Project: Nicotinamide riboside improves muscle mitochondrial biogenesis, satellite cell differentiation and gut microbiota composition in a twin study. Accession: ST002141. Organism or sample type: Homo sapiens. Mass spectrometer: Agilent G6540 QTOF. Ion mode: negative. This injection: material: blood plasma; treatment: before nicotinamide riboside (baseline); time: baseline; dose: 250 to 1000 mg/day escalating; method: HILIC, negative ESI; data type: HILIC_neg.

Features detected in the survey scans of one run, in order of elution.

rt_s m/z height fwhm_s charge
5 683.002 1.4e3 9 -
5 274.991 1.3e3 6 -
7 919.013 9.9e2 4 -
7 282.997 1.2e3 6 -
8 262.991 1.3e3 3 -
8 844.993 1.2e3 3 -
9 302.987 1.1e3 4 -
9 274.994 1.4e3 9 -
10 368.991 1.5e3 10 -
10 322.994 1.4e3 4 -
10 476.999 1.3e3 7 -
10 743.008 1.2e3 8 -
10 783.009 1.2e3 6 -
11 394.988 1.5e3 5 -
11 751.001 1.4e3 18 -
11 787.007 1.2e3 10 -
11 824.998 1.0e3 11 -
11 845.002 1.0e3 18 -
12 366.992 1.5e3 2 -
12 495.000 1.4e3 7 -
12 240.994 1.2e3 5 -
12 881.003 1.1e3 20 -
12 843.009 1.0e3 8 -
12 664.995 1.4e3 9 -
12 955.007 1.2e3 18 -
12 292.991 1.1e3 5 -
13 320.994 1.2e3 4 -
13 953.009 1.1e3 14 -
13 859.001 1.1e3 15 -
13 246.992 1.0e3 10 -
14 290.996 1.5e3 12 -
14 711.004 1.2e3 9 -
15 378.998 1.4e3 7 -
15 997.004 9.7e2 10 -
15 328.993 1.1e3 13 -
15 795.012 1.1e3 7 -
15 977.010 1.1e3 15 -
16 510.993 1.3e3 5 -
16 931.008 9.9e2 17 -
17 274.989 1.5e3 6 -
17 823.000 1.0e3 9 -
18 710.995 1.3e3 7 -
18 272.998 1.0e3 6 -
18 1107.015 1.0e3 18 -
18 396.996 1.6e3 9 -
18 430.990 1.4e3 3 -
18 620.993 1.1e3 9 -
19 669.007 1.3e3 4 -
19 412.992 1.3e3 2 -
20 280.990 1.5e3 4 -
20 764.996 1.2e3 13 -
20 250.991 1.1e3 7 -
20 290.993 1.4e3 4 -
20 296.994 1.3e3 6 -
20 765.006 1.1e3 6 -
20 828.993 1.1e3 4 -
21 526.992 1.3e3 8 -
21 494.991 1.2e3 12 -
21 476.988 1.4e3 6 -
21 534.998 1.4e3 9 -
23 250.995 1.5e3 4 -
23 336.988 1.2e3 7 -
24 278.987 1.1e3 4 -
26 569.002 1.5e3 8 -
26 825.006 1.5e3 22 -
26 939.008 1.3e3 24 -
26 947.006 1.3e3 14 -
27 621.001 1.6e3 17 -
27 168.990 1.6e3 7 -
27 240.990 1.6e3 9 -
27 739.003 1.6e3 21 -
27 272.995 1.5e3 12 -
27 819.006 1.5e3 28 -
27 737.004 1.4e3 28 -
27 839.004 1.4e3 26 -
27 789.007 1.3e3 12 -
27 833.006 1.3e3 29 -
27 799.004 1.3e3 17 -
27 885.006 1.2e3 20 -
27 911.012 1.2e3 6 -
27 948.999 1.1e3 4 -
27 897.007 1.1e3 16 -
27 1013.006 1.1e3 10 -
27 1015.012 1.0e3 2 -
27 989.007 9.7e2 21 -
28 823.000 1.5e3 34 -
28 270.991 1.5e3 9 -
28 747.003 1.5e3 73 -
28 809.006 1.5e3 23 -
28 851.015 1.5e3 7 -
28 865.002 1.5e3 23 -
28 844.996 1.5e3 22 -
28 771.004 1.4e3 45 -
28 881.008 1.4e3 9 -
28 873.007 1.4e3 8 -
28 787.002 1.3e3 80 -
28 957.007 1.3e3 20 -
28 903.006 1.3e3 31 -
28 953.012 1.2e3 9 -
28 961.007 1.1e3 25 -
28 943.008 1.1e3 41 -
28 725.001 1.6e3 27 -
28 815.005 1.5e3 8 -
28 727.005 1.5e3 34 -
28 749.005 1.5e3 18 -
28 857.004 1.5e3 9 -
28 208.985 1.4e3 15 -
28 793.004 1.4e3 24 -
28 755.003 1.4e3 51 -
28 224.996 1.4e3 9 -
28 859.006 1.4e3 27 -
28 955.010 1.4e3 18 -
28 875.010 1.3e3 26 -
28 787.010 1.3e3 7 -
28 759.001 1.3e3 13 -
28 929.011 1.3e3 10 -
28 853.004 1.2e3 24 -
28 895.002 1.2e3 20 -
28 246.995 1.2e3 13 -
28 971.012 1.1e3 45 -
28 190.994 1.1e3 4 -
28 260.997 1.1e3 23 -
28 993.009 1.0e3 14 -
28 204.991 9.8e2 6 -
29 328.996 1.6e3 10 -
29 751.005 1.5e3 15 -
29 863.005 1.5e3 12 -
29 320.994 1.5e3 8 -
29 837.006 1.4e3 11 -
29 791.002 1.4e3 15 -
29 685.001 1.4e3 31 -
29 803.011 1.3e3 5 -
29 238.998 1.3e3 5 -
29 867.005 1.3e3 34 -
29 1029.008 1.2e3 22 -
29 899.005 1.2e3 30 -
29 927.008 1.1e3 11 -
29 987.010 1.1e3 19 -
29 965.012 1.1e3 10 -
29 983.016 1.0e3 6 -
29 703.001 1.5e3 43 -
29 767.002 1.5e3 63 -
29 835.009 1.4e3 26 -
29 813.007 1.4e3 17 -
29 811.004 1.3e3 45 -
29 238.996 1.3e3 18 -
29 973.009 1.2e3 15 -
29 909.006 1.2e3 39 -
29 887.003 1.2e3 4 -
29 944.996 1.1e3 8 -
30 775.003 1.5e3 32 -
30 230.991 1.4e3 5 -
30 785.004 1.4e3 24 -
30 919.007 1.2e3 23 -
30 935.010 1.2e3 6 -
31 627.006 1.5e3 4 -
31 761.007 1.5e3 20 -
31 310.993 1.2e3 15 -
31 1083.012 1.2e3 20 -
31 1061.011 1.0e3 21 -
31 278.986 1.2e3 4 -
32 901.006 1.2e3 16 -
32 977.014 1.1e3 23 -
32 933.011 1.0e3 9 -
32 1035.010 1.0e3 13 -
33 910.998 1.0e3 4 -
34 444.996 1.5e3 6 -
34 803.003 1.4e3 31 -
34 316.989 1.2e3 5 -
35 262.996 1.2e3 4 -
35 873.003 1.3e3 58 -
35 246.998 1.1e3 13 -
36 306.992 1.4e3 4 -
36 328.989 1.2e3 4 -
37 734.994 1.1e3 4 -
37 816.997 1.1e3 12 -
38 512.999 1.5e3 26 -
38 837.007 1.1e3 15 -
38 978.998 1.1e3 4 -
39 712.998 1.3e3 4 -
39 168.990 1.1e3 12 -
39 965.009 9.8e2 16 -
39 322.997 1.5e3 10 -
39 735.000 1.5e3 35 -
39 751.005 1.4e3 18 -
39 721.003 1.3e3 15 -
39 224.996 1.3e3 7 -
39 789.004 1.3e3 15 -
39 283.001 1.2e3 3 -
39 266.993 1.2e3 14 -
39 881.006 1.1e3 24 -
39 817.003 1.1e3 20 -
40 284.993 1.6e3 10 -
40 298.996 1.6e3 18 -
40 610.998 1.5e3 12 -
40 377.161 1.5e3 2 -
40 254.991 1.5e3 4 -
40 769.002 1.5e3 29 -
40 656.999 1.5e3 50 -
40 252.992 1.4e3 6 -
